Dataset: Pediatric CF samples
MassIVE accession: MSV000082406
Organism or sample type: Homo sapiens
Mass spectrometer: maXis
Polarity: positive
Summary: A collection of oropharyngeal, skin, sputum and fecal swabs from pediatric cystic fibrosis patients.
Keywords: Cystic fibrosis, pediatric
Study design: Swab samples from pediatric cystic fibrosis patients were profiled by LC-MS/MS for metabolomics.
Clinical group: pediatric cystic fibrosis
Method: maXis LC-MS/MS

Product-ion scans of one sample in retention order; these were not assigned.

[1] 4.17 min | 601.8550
- "87.046","16.13"
- "89.060","47.39"
- "133.086","100.00"
- "166.090","15.49"
- "177.112","50.05"
- "221.142","16.91"
- "243.158","14.86"
- "265.160","23.17"
- "365.137","31.91"
- "407.062","15.64"

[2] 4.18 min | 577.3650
- "177.111","2.63"
- "233.077","6.70"
- "261.109","2.86"
- "263.087","2.71"
- "265.142","3.00"
- "337.103","12.85"
- "338.107","4.98"
- "365.134","100.00"
- "366.138","27.34"
- "367.137","3.67"

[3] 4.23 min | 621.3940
- "133.085","27.20"
- "151.093","14.15"
- "177.114","37.21"
- "199.119","17.97"
- "221.137","16.53"
- "277.104","100.00"
- "305.129","31.96"
- "337.101","50.88"
- "365.136","16.53"
- "366.146","13.60"

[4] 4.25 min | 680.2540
- "261.105","1.48"
- "337.102","50.93"
- "338.103","12.56"
- "339.107","2.07"
- "365.136","100.00"
- "366.138","21.52"
- "367.140","4.63"
- "367.222","1.30"
- "465.939","1.24"
- "469.546","1.46"

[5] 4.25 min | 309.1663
- "77.039","3.63"
- "105.032","5.32"
- "126.038","3.75"
- "155.039","17.68"
- "173.049","16.48"
- "191.060","28.39"
- "209.069","100.00"
- "210.072","22.47"
- "227.082","10.64"
- "228.084","4.80"

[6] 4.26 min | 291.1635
- "155.035","6.44"
- "157.070","8.29"
- "175.081","15.84"
- "193.091","100.00"
- "194.095","24.22"
- "195.089","13.10"
- "209.068","21.88"
- "231.105","7.84"
- "273.157","14.16"
- "274.157","5.37"

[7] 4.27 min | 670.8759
- "133.090","5.73"
- "177.110","6.30"
- "181.049","100.00"
- "188.102","7.37"
- "199.058","7.59"
- "313.088","6.68"
- "325.091","17.03"
- "331.153","11.58"
- "343.099","17.93"
- "670.873","9.83"

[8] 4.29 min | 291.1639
- "175.082","8.87"
- "193.092","100.00"
- "194.093","25.90"
- "195.090","18.54"
- "209.070","18.70"
- "231.105","18.46"
- "232.107","8.16"
- "237.130","8.56"
- "273.150","17.55"
- "274.160","8.52"

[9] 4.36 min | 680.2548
- "193.083","1.53"
- "337.102","66.02"
- "337.198","1.35"
- "338.110","9.71"
- "349.200","1.35"
- "364.150","1.45"
- "365.134","100.00"
- "366.139","20.13"
- "367.140","4.46"
- "428.115","1.53"

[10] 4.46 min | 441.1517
- "133.020","9.71"
- "147.048","9.81"
- "159.115","11.10"
- "165.096","9.99"
- "181.091","9.81"
- "205.080","10.08"
- "233.044","13.70"
- "233.078","100.00"
- "299.115","9.90"
- "405.006","10.55"

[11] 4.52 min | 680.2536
- "243.104","1.36"
- "335.180","2.76"
- "337.102","35.99"
- "337.160","1.30"
- "338.108","6.73"
- "363.181","1.30"
- "365.135","100.00"
- "365.191","1.71"
- "366.136","21.58"
- "367.138","2.06"

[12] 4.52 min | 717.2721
- "91.055","8.04"
- "181.048","8.11"
- "234.082","9.46"
- "245.152","9.16"
- "295.042","8.04"
- "296.042","7.86"
- "318.219","7.56"
- "335.182","7.74"
- "357.119","8.48"
- "717.268","100.00"

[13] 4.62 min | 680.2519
- "105.070","1.34"
- "207.068","1.35"
- "243.098","1.20"
- "337.102","48.46"
- "337.219","1.21"
- "338.108","9.59"
- "339.117","1.45"
- "365.133","100.00"
- "366.139","21.24"
- "367.142","4.50"

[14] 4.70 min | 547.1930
- "233.078","19.43"
- "245.034","1.96"
- "336.182","2.08"
- "337.103","100.00"
- "338.113","12.85"
- "339.109","3.08"
- "361.016","2.01"
- "365.134","2.08"
- "423.122","1.95"
- "545.210","2.29"

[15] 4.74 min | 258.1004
- "77.038","8.20"
- "105.034","100.00"
- "106.035","12.08"
- "107.087","6.95"
- "163.075","52.98"
- "164.074","8.90"
- "179.005","7.78"
- "197.013","7.08"
- "199.038","8.44"
- "215.021","42.80"

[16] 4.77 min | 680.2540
- "141.086","1.32"
- "211.146","1.35"
- "243.099","5.23"
- "335.184","1.45"
- "337.103","41.48"
- "338.109","7.65"
- "365.135","100.00"
- "366.138","25.29"
- "367.143","2.50"
- "595.353","1.25"

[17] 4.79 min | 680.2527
- "243.102","1.66"
- "291.132","1.53"
- "337.103","42.07"
- "338.110","8.60"
- "339.108","1.53"
- "365.135","100.00"
- "366.139","26.56"
- "367.135","1.73"
- "367.173","2.38"
- "451.135","1.54"

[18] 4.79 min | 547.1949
- "163.074","4.39"
- "179.107","3.51"
- "233.075","7.82"
- "239.069","3.27"
- "261.108","13.31"
- "307.153","3.39"
- "307.186","4.60"
- "335.171","3.53"
- "337.104","100.00"
- "338.107","10.53"

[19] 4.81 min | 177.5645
- "105.033","100.00"
- "105.081","10.49"
- "112.991","22.62"
- "115.009","16.21"
- "130.996","7.29"
- "133.013","13.35"
- "149.014","10.35"
- "151.030","24.52"
- "167.023","13.35"
- "175.978","7.15"

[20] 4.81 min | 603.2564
- "243.102","1.81"
- "261.109","16.44"
- "262.112","2.24"
- "313.095","1.29"
- "365.135","100.00"
- "366.137","17.83"
- "367.140","1.83"
- "367.177","1.02"
- "367.199","1.00"
- "408.118","1.57"

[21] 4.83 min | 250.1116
- "105.032","95.95"
- "135.049","41.24"
- "163.022","19.17"
- "181.034","18.38"
- "199.043","100.00"
- "200.046","33.42"
- "201.042","17.58"
- "221.064","17.21"
- "239.073","59.13"
- "240.076","20.26"

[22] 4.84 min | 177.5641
- "77.032","7.03"
- "81.038","5.91"
- "91.054","8.58"
- "103.049","6.82"
- "105.033","100.00"
- "131.000","6.47"
- "133.013","8.23"
- "149.013","21.88"
- "151.027","27.08"
- "169.035","13.29"

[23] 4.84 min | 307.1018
- "105.034","36.08"
- "119.038","9.57"
- "181.033","36.16"
- "199.045","100.00"
- "200.045","35.64"
- "201.037","12.87"
- "213.062","11.06"
- "215.025","13.13"
- "223.068","10.16"
- "239.076","19.27"

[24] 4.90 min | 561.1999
- "197.010","25.78"
- "215.022","71.09"
- "261.109","37.38"
- "277.079","13.45"
- "295.084","44.63"
- "313.094","58.50"
- "323.080","100.00"
- "324.084","11.51"
- "341.090","75.73"
- "342.095","11.90"

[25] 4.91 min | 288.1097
- "105.033","62.01"
- "106.035","18.84"
- "130.999","19.73"
- "149.060","17.93"
- "160.989","17.64"
- "197.009","43.65"
- "199.044","15.70"
- "215.021","100.00"
- "225.066","15.47"
- "233.030","24.89"

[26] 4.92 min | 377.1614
- "105.033","18.21"
- "160.991","14.15"
- "179.001","14.09"
- "197.011","14.25"
- "197.081","29.13"
- "215.021","51.22"
- "258.100","100.00"
- "277.073","21.64"
- "295.084","66.02"
- "313.094","34.57"

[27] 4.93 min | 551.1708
- "179.001","22.71"
- "197.010","23.44"
- "215.020","100.00"
- "255.054","20.35"
- "277.071","20.64"
- "295.085","75.49"
- "313.096","97.02"
- "315.042","19.56"
- "331.060","78.42"
- "333.059","37.06"

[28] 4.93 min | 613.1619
- "215.020","9.86"
- "261.112","10.05"
- "271.014","20.29"
- "289.023","10.38"
- "295.086","10.42"
- "313.094","17.87"
- "329.098","11.04"
- "375.044","32.74"
- "375.178","11.38"
- "393.053","100.00"

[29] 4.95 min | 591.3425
- "253.131","5.86"
- "261.109","100.00"
- "262.111","23.01"
- "271.136","11.52"
- "335.206","10.26"
- "353.226","92.09"
- "354.229","16.92"
- "355.220","8.00"
- "371.227","14.00"
- "372.227","7.09"

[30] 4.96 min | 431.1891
- "163.072","13.21"
- "199.044","100.00"
- "204.056","13.88"
- "221.065","20.23"
- "239.076","56.88"
- "245.138","13.28"
- "249.107","11.15"
- "279.108","16.53"
- "327.164","14.03"
- "387.214","16.53"

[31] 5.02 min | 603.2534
- "259.092","5.65"
- "261.108","17.72"
- "262.112","7.34"
- "293.176","2.69"
- "320.867","1.60"
- "337.104","3.01"
- "363.205","1.74"
- "365.134","100.00"
- "366.138","20.86"
- "368.139","1.59"

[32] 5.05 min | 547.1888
- "222.874","2.64"
- "225.059","3.50"
- "233.075","17.00"
- "261.107","8.01"
- "263.121","2.64"
- "295.045","3.19"
- "307.155","2.88"
- "337.104","100.00"
- "338.105","21.56"
- "365.129","3.32"

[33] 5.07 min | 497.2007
- "157.098","11.98"
- "175.109","13.46"
- "257.111","7.79"
- "259.094","30.98"
- "261.109","100.00"
- "262.111","23.50"
- "317.133","11.40"
- "377.156","13.34"
- "437.177","27.56"
- "497.199","23.85"

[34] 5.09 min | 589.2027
- "275.087","57.71"
- "276.093","10.80"
- "285.103","14.43"
- "337.067","9.80"
- "337.102","100.00"
- "338.117","19.42"
- "363.178","10.16"
- "365.135","12.43"
- "378.965","10.71"
- "502.364","10.25"

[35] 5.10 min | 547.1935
- "96.923","2.52"
- "105.031","3.78"
- "208.071","4.55"
- "233.075","10.26"
- "335.191","2.90"
- "337.104","100.00"
- "338.106","25.20"
- "393.112","2.50"
- "397.157","2.67"
- "419.093","2.86"

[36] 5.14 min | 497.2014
- "147.115","4.22"
- "235.132","5.63"
- "245.128","4.32"
- "259.094","100.00"
- "260.096","9.89"
- "261.108","81.25"
- "263.154","5.30"
- "377.146","4.42"
- "407.157","3.93"
- "437.184","10.77"

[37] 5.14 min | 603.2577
- "95.087","3.16"
- "135.086","3.26"
- "259.094","28.22"
- "260.103","2.80"
- "261.110","22.16"
- "262.107","3.40"
- "337.101","6.59"
- "365.134","100.00"
- "366.136","10.53"
- "367.132","3.07"

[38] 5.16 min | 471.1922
- "107.084","7.98"
- "227.054","8.81"
- "233.080","40.09"
- "234.080","12.35"
- "245.068","20.79"
- "259.093","14.93"
- "261.109","100.00"
- "262.114","14.28"
- "263.079","31.27"
- "264.082","15.83"

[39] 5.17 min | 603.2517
- "163.077","2.94"
- "259.095","5.59"
- "261.107","21.07"
- "263.157","2.94"
- "303.098","2.96"
- "337.104","13.92"
- "365.135","100.00"
- "366.140","20.53"
- "393.049","3.22"
- "474.104","2.94"

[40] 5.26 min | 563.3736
- "125.095","3.41"
- "204.091","3.22"
- "233.078","3.36"
- "251.114","4.11"
- "251.157","3.92"
- "261.108","7.64"
- "293.171","3.55"
- "337.102","16.89"
- "561.348","3.62"
- "563.374","100.00"

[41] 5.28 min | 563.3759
- "184.103","2.80"
- "249.151","5.28"
- "251.131","3.00"
- "261.112","3.29"
- "313.069","2.71"
- "337.105","22.42"
- "337.177","2.91"
- "365.136","4.81"
- "561.343","2.84"
- "563.374","100.00"

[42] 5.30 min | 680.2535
- "243.102","1.87"
- "337.102","50.34"
- "338.107","9.28"
- "339.107","1.92"
- "351.217","1.51"
- "352.219","1.30"
- "365.135","100.00"
- "365.197","1.12"
- "366.138","20.24"
- "367.142","1.14"

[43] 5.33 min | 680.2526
- "243.099","1.76"
- "261.131","1.31"
- "337.103","54.15"
- "338.103","10.89"
- "339.114","1.53"
- "351.214","1.27"
- "365.135","100.00"
- "365.238","1.81"
- "366.138","27.64"
- "367.139","5.24"

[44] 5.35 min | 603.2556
- "170.089","3.61"
- "228.096","3.64"
- "261.109","24.56"
- "290.144","4.15"
- "291.152","3.93"
- "306.878","3.80"
- "337.101","11.50"
- "347.126","3.52"
- "365.135","100.00"
- "366.137","22.44"

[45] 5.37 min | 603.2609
- "104.110","3.98"
- "149.059","6.98"
- "261.108","17.57"
- "265.143","3.98"
- "318.845","4.58"
- "337.106","14.69"
- "338.104","4.52"
- "365.135","100.00"
- "366.140","21.98"
- "367.152","4.45"

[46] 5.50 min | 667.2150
- "227.142","5.31"
- "337.102","52.83"
- "338.109","9.19"
- "339.129","4.26"
- "353.099","100.00"
- "354.099","17.86"
- "489.201","4.48"
- "549.238","4.34"
- "609.247","14.32"
- "638.818","3.60"

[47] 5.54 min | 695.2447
- "243.097","3.55"
- "337.104","5.10"
- "353.099","72.56"
- "353.189","2.11"
- "354.100","20.54"
- "354.152","1.99"
- "355.103","2.89"
- "365.134","100.00"
- "366.138","24.90"
- "367.134","2.92"

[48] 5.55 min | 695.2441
- "173.099","2.14"
- "337.108","6.77"
- "351.179","2.89"
- "353.098","76.46"
- "353.152","2.60"
- "354.099","15.71"
- "365.134","100.00"
- "366.137","17.83"
- "367.147","4.93"
- "606.833","2.14"

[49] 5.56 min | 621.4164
- "196.102","3.84"
- "253.209","3.02"
- "337.101","10.33"
- "353.094","18.70"
- "365.137","10.80"
- "381.101","2.72"
- "385.269","3.02"
- "417.328","2.88"
- "566.300","2.85"
- "621.417","100.00"

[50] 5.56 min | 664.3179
- "149.061","6.59"
- "227.140","5.94"
- "337.105","35.91"
- "338.105","8.15"
- "347.182","2.94"
- "349.195","3.78"
- "353.098","100.00"
- "354.098","12.44"
- "365.144","4.38"
- "609.245","2.85"

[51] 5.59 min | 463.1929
- "133.063","5.87"
- "147.115","5.87"
- "182.095","6.46"
- "221.072","6.81"
- "242.144","5.63"
- "275.095","5.80"
- "339.219","7.05"
- "347.105","13.51"
- "370.870","6.16"
- "463.196","100.00"

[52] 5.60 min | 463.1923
- "105.071","6.41"
- "138.049","6.35"
- "147.049","6.84"
- "163.075","8.42"
- "233.076","8.29"
- "261.106","7.26"
- "273.082","7.02"
- "347.104","13.75"
- "347.134","11.32"
- "463.191","100.00"

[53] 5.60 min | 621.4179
- "125.096","4.79"
- "309.200","6.48"
- "334.192","4.83"
- "337.101","30.83"
- "338.111","6.20"
- "341.130","4.83"
- "361.119","5.91"
- "543.044","4.88"
- "565.230","5.35"
- "621.416","100.00"

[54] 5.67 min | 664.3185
- "149.060","14.82"
- "177.057","14.00"
- "227.144","15.72"
- "228.144","12.83"
- "337.043","10.43"
- "337.100","75.49"
- "338.105","16.20"
- "353.099","100.00"
- "369.207","10.30"
- "661.384","10.85"

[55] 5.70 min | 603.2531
- "165.096","7.64"
- "211.081","7.40"
- "238.163","8.45"
- "242.992","8.57"
- "261.109","30.62"
- "269.140","8.40"
- "277.178","7.93"
- "337.104","32.37"
- "365.137","100.00"
- "366.138","30.66"

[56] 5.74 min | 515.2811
- "163.046","1.11"
- "237.088","1.04"
- "255.751","1.22"
- "267.155","2.61"
- "268.159","1.68"
- "269.134","100.00"
- "270.136","10.58"
- "277.176","10.19"
- "377.093","1.04"
- "437.232","1.37"

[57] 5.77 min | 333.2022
- "105.034","60.50"
- "105.069","2.60"
- "106.036","3.89"
- "107.084","4.53"
- "149.059","100.00"
- "150.063","16.85"
- "197.014","2.37"
- "208.110","2.86"
- "277.179","2.60"
- "305.940","2.53"

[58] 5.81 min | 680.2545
- "243.098","1.43"
- "337.103","52.73"
- "338.107","10.86"
- "339.113","2.36"
- "363.210","1.20"
- "365.135","100.00"
- "366.138","22.71"
- "367.140","2.11"

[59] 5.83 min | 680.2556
- "145.026","1.18"
- "243.100","1.39"
- "337.104","48.17"
- "338.106","10.41"
- "339.100","1.17"
- "365.135","100.00"
- "366.139","21.52"
- "367.107","1.68"
- "367.139","8.01"
- "368.141","1.12"

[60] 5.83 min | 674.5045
- "133.084","16.43"
- "149.064","13.73"
- "163.072","20.46"
- "164.080","15.19"
- "177.058","9.71"
- "335.175","9.30"
- "337.105","35.91"
- "341.129","9.22"
- "365.136","100.00"
- "657.346","9.43"
